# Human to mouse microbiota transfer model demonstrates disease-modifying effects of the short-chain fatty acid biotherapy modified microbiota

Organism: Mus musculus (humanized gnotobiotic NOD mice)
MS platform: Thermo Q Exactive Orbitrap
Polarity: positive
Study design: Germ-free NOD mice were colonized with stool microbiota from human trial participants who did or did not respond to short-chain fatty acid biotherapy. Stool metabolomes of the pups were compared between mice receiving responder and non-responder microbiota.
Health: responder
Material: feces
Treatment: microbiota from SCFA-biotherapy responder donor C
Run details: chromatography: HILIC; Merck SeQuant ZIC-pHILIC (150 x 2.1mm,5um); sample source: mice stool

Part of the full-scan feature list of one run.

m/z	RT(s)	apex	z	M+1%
314.1097	823	1.2e7	-	-
168.0772	824	2.4e8	1	7
348.0708	824	1.4e7	1	12
130.0866	824	7.8e6	-	-
283.1409	825	1.4e7	1	17
214.0716	828	7.5e6	-	-
241.1300	829	1.7e7	1	13
205.1189	830	6.9e6	-	-
272.1246	835	7.2e7	1	13
230.1139	836	6.2e6	-	-
306.1189	837	6.1e6	-	-
90.0551	839	1.1e7	1	6
176.0923	839	1.8e7	1	9
244.1297	839	6.4e6	-	-
285.1445	843	1.0e7	1	12
258.1105	844	1.8e8	1	9
280.0923	844	8.9e6	1	8
252.1086	848	7.0e6	-	-
205.0825	849	8.3e6	-	-
224.1134	849	7.6e6	1	10
297.1449	851	1.2e7	1	16
291.1555	855	2.0e7	-	-
146.0815	855	9.3e6	-	-
273.1446	855	7.6e6	1	13
276.1441	859	1.6e7	-	-
204.0873	861	7.7e6	1	8
239.1395	862	1.3e7	1	15
269.1501	862	1.1e7	-	-
226.0716	863	1.4e7	1	12
132.0658	864	3.5e7	1	6
190.0716	866	2.5e7	1	8
218.0664	866	1.4e7	1	10
307.1504	867	2.3e7	-	-
203.1396	868	1.3e7	1	10
159.0768	868	7.2e6	-	-
120.0658	869	2.2e7	1	5
356.1816	869	7.0e6	1	17
229.1300	871	8.3e7	1	9
156.0772	871	6.2e7	1	7
217.1300	871	1.0e7	1	12
203.0532	875	2.7e7	1	8
132.0770	878	4.6e7	1	5
230.1141	878	2.1e7	1	10
316.1505	878	1.2e7	-	-
225.1239	881	6.4e7	1	13
302.1352	881	1.9e7	1	14
134.0814	881	6.5e6	-	-
317.1459	882	1.3e7	-	-
175.0718	882	9.6e6	1	9
204.0985	882	8.0e6	1	10
129.0661	882	6.1e6	-	-
189.1239	884	3.6e7	1	9
278.1237	884	6.2e6	-	-
90.0551	888	4.0e7	1	5
331.1258	891	9.2e6	1	15
274.1402	891	8.3e6	1	19
417.1987	892	1.4e7	-	-
148.0607	892	3.9e8	1	5
272.1244	892	1.2e7	1	12
348.1289	892	1.1e7	1	14
299.1605	893	2.1e7	1	17
308.0646	894	6.8e6	-	-
102.0551	894	6.7e6	-	-
227.1395	897	1.6e7	-	-
130.0501	898	8.1e7	-	-
357.1658	898	8.7e6	1	16
190.1192	900	8.8e6	-	-
224.0558	902	7.3e6	1	17
273.1562	902	1.7e8	1	11
175.1082	902	1.5e7	1	8
154.0876	902	1.1e7	-	-
147.0767	903	1.0e8	1	7
308.1341	904	6.8e6	1	13
271.1293	905	2.3e7	1	10
262.1403	907	7.5e6	-	-
335.0643	910	1.3e7	1	14
320.1455	911	4.8e7	1	15
120.0657	911	8.7e6	-	-
312.0830	911	8.1e6	-	-
255.1343	913	1.0e8	1	13
301.1513	916	5.2e7	1	14
134.0450	916	3.6e7	-	-
331.1255	919	1.3e7	-	-
329.1719	919	6.0e6	-	-
118.0864	921	5.3e8	1	6
266.0876	921	7.8e6	1	11
101.0599	922	5.3e7	1	5
100.0758	922	2.4e7	1	7
104.0707	923	9.8e6	-	-
266.1238	924	1.2e7	1	9
496.3008	925	1.5e7	-	-
126.0222	927	1.5e7	-	-
495.2975	928	4.1e7	-	-
148.0971	928	1.3e7	1	7
184.0739	930	2.2e7	-	-
198.0978	930	2.1e7	-	-
216.0637	931	5.8e7	1	6
332.1573	931	7.3e6	-	-
146.0815	932	1.2e8	1	7
219.0271	932	1.4e7	-	-
128.0709	932	8.4e6	1	9
276.1195	933	3.1e7	1	12
164.0922	933	1.1e7	-	-
259.1406	938	8.5e7	1	11
275.1606	938	1.0e7	-	-
287.1360	938	8.6e6	-	-
434.1898	939	4.2e7	1	21
197.0564	940	1.5e7	1	8
297.0965	943	6.0e6	-	-
134.0815	944	8.2e7	1	6
371.1817	948	7.0e6	1	26
399.1452	950	7.2e6	-	-
214.0595	953	1.3e7	1	7
311.1608	953	7.8e6	1	15
317.1462	953	6.1e6	1	16
176.1035	954	8.7e7	1	6
159.0769	954	3.1e7	-	-
192.1601	954	1.5e7	1	10
106.0501	957	1.2e7	1	3
315.1555	959	3.2e7	1	16
303.1668	960	5.0e7	1	13
341.1227	961	7.9e6	1	12
301.1513	963	1.1e7	-	-
360.1502	963	8.1e6	-	-
230.1869	965	1.6e7	1	12
281.1502	965	1.2e7	1	14
288.0939	970	7.3e6	1	15
381.0800	973	7.7e6	1	15
204.0985	974	7.5e6	1	10
329.1712	974	6.2e6	1	23
289.1513	984	2.3e7	1	12
327.1069	984	7.2e6	1	13
383.2295	985	2.5e7	1	22
168.0297	985	6.0e6	1	10
263.1606	992	8.9e6	1	11
297.1449	993	5.3e7	1	16
276.1196	993	2.8e7	1	12
369.2138	994	1.8e7	1	21
391.1712	1006	2.1e7	1	18
219.1345	1010	9.8e6	1	11
247.1406	1014	2.4e7	1	10
448.2047	1015	9.5e6	1	19
250.0515	1017	6.1e6	1	9
249.1451	1020	7.7e6	1	11
291.1669	1021	2.4e7	1	14
187.1447	1022	7.7e6	1	15
637.3160	1025	7.9e6	1	34
319.1614	1026	4.8e8	1	14
341.1440	1026	9.8e6	1	15
357.1174	1027	8.0e7	1	14
349.1358	1027	1.5e7	1	15
146.1543	1038	1.3e7	-	-
309.1662	1040	1.1e7	1	14
277.1513	1045	1.1e7	1	11
162.0765	1047	8.6e6	-	-
216.1475	1049	1.3e7	2	22
180.0872	1053	6.2e6	1	8
263.1606	1058	7.4e6	-	-
321.1773	1062	1.4e7	1	15
276.1195	1065	1.1e7	1	12
456.2207	1070	7.0e6	-	-
148.1335	1084	6.6e8	1	8
246.1816	1095	8.7e7	-	-
247.1852	1101	1.1e7	-	-
337.1722	1104	5.3e7	1	15
247.1657	1117	1.9e7	1	12
124.0872	1129	1.8e7	-	-
227.1760	1129	9.8e6	-	-
159.1496	1129	6.4e6	1	10
266.1868	1130	6.7e6	-	-
351.1765	1145	1.1e7	-	-
252.1711	1167	1.3e7	1	14
226.1555	1172	6.4e7	1	12
233.1613	1172	8.3e6	1	11
315.1708	1179	1.5e7	1	21
340.2599	1182	3.9e7	-	-
212.1399	1186	1.2e8	-	-
195.1134	1186	1.4e7	1	12
213.1436	1190	1.4e7	1	7
145.1339	1193	4.3e7	-	-
340.7616	1195	1.6e7	2	24
151.6259	1195	1.3e7	2	15
144.6181	1197	3.4e7	-	-
227.1397	1200	2.4e7	1	13
341.2074	1200	6.6e6	-	-
375.1919	1201	2.5e7	1	21
288.2287	1201	1.3e7	-	-
145.1201	1201	6.2e6	-	-
252.1712	1207	1.4e7	1	15
357.1779	1207	6.6e6	-	-
274.2131	1207	6.6e6	1	15
137.6103	1208	1.7e7	1	3
282.1817	1217	7.3e6	1	20
356.2184	1217	6.6e6	1	20
342.2026	1222	9.4e6	1	19
309.1661	1223	1.2e7	-	-
294.1816	1223	1.0e7	1	18
238.1555	1224	2.8e7	1	13
292.1515	1224	6.1e6	2	34
312.1920	1228	6.2e6	1	13
151.6259	1229	3.2e8	2	16
253.1551	1230	2.3e7	1	15
268.1658	1230	7.9e6	-	-
104.1071	1239	2.0e8	1	6
377.2187	1239	6.5e6	1	26
302.1714	1240	1.5e7	1	16
367.2343	1240	7.7e6	1	20
257.1500	1243	3.0e7	-	-
223.1446	1243	1.2e7	1	13
372.2131	1243	7.3e6	-	-
298.1759	1244	1.1e7	1	18
331.1658	1244	7.9e6	-	-
131.1182	1245	8.3e7	1	8
175.1446	1245	2.6e7	1	9
358.1976	1245	1.4e7	-	-
401.2506	1246	6.9e6	1	17
114.0915	1248	1.3e7	1	8
354.2026	1250	7.8e6	1	20
203.1508	1251	6.2e7	1	8
292.1660	1251	6.5e6	1	18
328.1870	1252	9.0e7	1	18
183.1133	1255	1.1e7	-	-
353.2187	1257	2.4e7	1	19
391.1869	1257	2.0e7	1	23
205.1553	1257	2.0e7	1	9
414.2028	1257	1.2e7	-	-
317.1707	1258	1.0e7	-	-
383.2290	1258	9.0e6	-	-
274.2130	1258	6.4e6	1	15
137.6102	1260	1.3e7	-	-
447.2570	1263	2.4e7	1	25
189.1603	1264	4.8e7	1	10
388.2082	1264	1.6e7	1	18
329.2188	1264	1.9e7	1	17
400.2083	1265	3.2e7	1	22
287.1603	1266	1.7e7	1	14
313.1761	1266	1.2e7	-	-
418.2190	1267	1.0e7	1	24
365.1825	1268	1.1e7	1	23
278.1504	1268	7.3e6	-	-
239.1395	1269	1.0e8	1	13
311.1605	1269	8.0e6	-	-
213.1239	1270	1.4e8	1	11
243.1344	1270	2.6e7	1	13
344.1819	1270	1.9e7	1	19
269.1500	1272	6.4e6	1	13
305.1614	1275	1.4e7	1	20
329.1710	1277	6.8e6	-	-
136.0972	1277	6.2e6	1	11
314.1716	1279	2.1e7	1	19
434.2141	1281	2.2e7	1	21
299.1606	1282	3.9e7	1	16
246.1817	1285	4.5e7	1	13
273.1449	1286	4.6e7	1	11
333.1660	1286	1.9e7	1	16
133.0975	1287	8.7e6	1	7
289.1514	1290	1.0e7	1	12
229.1663	1291	6.0e6	1	10
301.1397	1292	7.3e6	1	18
319.1617	1293	6.1e7	1	14
225.1239	1293	1.2e7	1	12
303.1553	1297	1.6e8	1	14
161.1289	1302	1.8e7	1	7
180.0872	1306	7.3e6	1	9
229.1190	1314	1.2e7	1	11
319.1488	1319	2.4e7	1	15
199.1084	1325	3.0e7	1	10
185.1403	1325	1.7e7	1	9
147.1131	1332	1.4e8	1	7
130.0866	1332	4.2e7	1	7
292.1508	1384	1.1e7	-	-
175.1194	1407	2.0e8	1	7
185.1278	1412	1.1e7	-	-
255.0980	1437	4.6e7	1	13
123.0555	1437	1.8e7	1	7
132.1135	1440	1.7e7	1	6
212.0956	1630	9.4e7	-	-
213.0993	1638	7.2e6	1	11
227.1759	1647	1.1e8	1	12
276.1962	1647	4.9e7	1	19
470.3709	1647	3.7e7	1	29
239.1284	1647	1.1e7	-	-
163.0758	1647	8.7e6	1	12
200.2015	1647	6.2e6	-	-
453.3443	1649	1.9e8	1	28
455.3502	1653	8.9e6	-	-
341.7643	1655	6.1e6	-	-
679.5119	1663	6.9e7	1	44
696.5387	1663	9.0e6	1	44
340.2598	1664	3.3e8	2	42
453.8458	1665	6.4e6	-	-
